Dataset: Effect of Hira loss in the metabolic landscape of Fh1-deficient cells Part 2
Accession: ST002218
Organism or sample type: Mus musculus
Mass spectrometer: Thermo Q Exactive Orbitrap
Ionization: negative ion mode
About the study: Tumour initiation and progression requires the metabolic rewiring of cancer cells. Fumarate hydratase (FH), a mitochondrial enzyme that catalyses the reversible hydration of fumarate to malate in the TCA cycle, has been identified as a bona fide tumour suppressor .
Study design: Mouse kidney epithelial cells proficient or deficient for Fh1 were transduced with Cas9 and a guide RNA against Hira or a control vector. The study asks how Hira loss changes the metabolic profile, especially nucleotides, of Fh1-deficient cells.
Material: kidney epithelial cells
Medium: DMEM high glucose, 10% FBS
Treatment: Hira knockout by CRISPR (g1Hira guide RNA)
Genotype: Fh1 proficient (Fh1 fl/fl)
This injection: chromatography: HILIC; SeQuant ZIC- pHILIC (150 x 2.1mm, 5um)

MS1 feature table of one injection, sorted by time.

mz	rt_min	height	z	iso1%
127.015	21.32	2.6e5	-	-
78.959	21.37	7.2e4	-	-
80.965	21.43	2.6e5	-	-
73.030	21.45	7.0e5	-	-
100.986	21.47	4.6e5	-	-
96.009	21.47	3.2e5	-	-
89.025	21.49	8.3e5	-	-
146.966	21.54	7.5e4	-	-
219.167	21.60	8.2e4	-	-
84.009	21.62	4.6e5	-	-
102.064	21.69	4.6e5	-	-
87.009	21.73	3.9e5	-	-
96.970	21.82	8.4e5	-	-
84.009	21.82	5.0e5	1	5
73.030	21.86	7.7e5	-	-
94.993	21.86	4.5e5	-	-
106.041	21.86	9.2e4	-	-
80.917	21.88	2.0e5	-	-
78.919	21.88	1.9e5	-	-
98.025	21.90	7.1e5	-	-
219.164	21.94	9.7e4	-	-
73.030	21.96	7.4e5	-	-
85.030	21.98	4.0e5	-	-
80.917	22.01	1.9e5	-	-
142.051	22.01	9.6e4	-	-
121.051	22.01	7.0e4	-	-
84.009	22.07	4.9e5	-	-
85.030	22.13	4.1e5	-	-
84.009	22.20	5.1e5	-	-
100.986	22.28	4.2e5	-	-
169.850	22.28	7.2e4	-	-
73.030	22.34	7.6e5	-	-
142.051	22.34	8.3e4	-	-
87.009	22.37	4.2e5	-	-
219.165	22.37	9.3e4	-	-
74.991	22.39	1.9e5	-	-
106.041	22.39	7.6e4	-	-
73.030	22.45	7.8e5	-	-
142.051	22.49	9.9e4	-	-
117.019	22.51	5.8e5	-	-
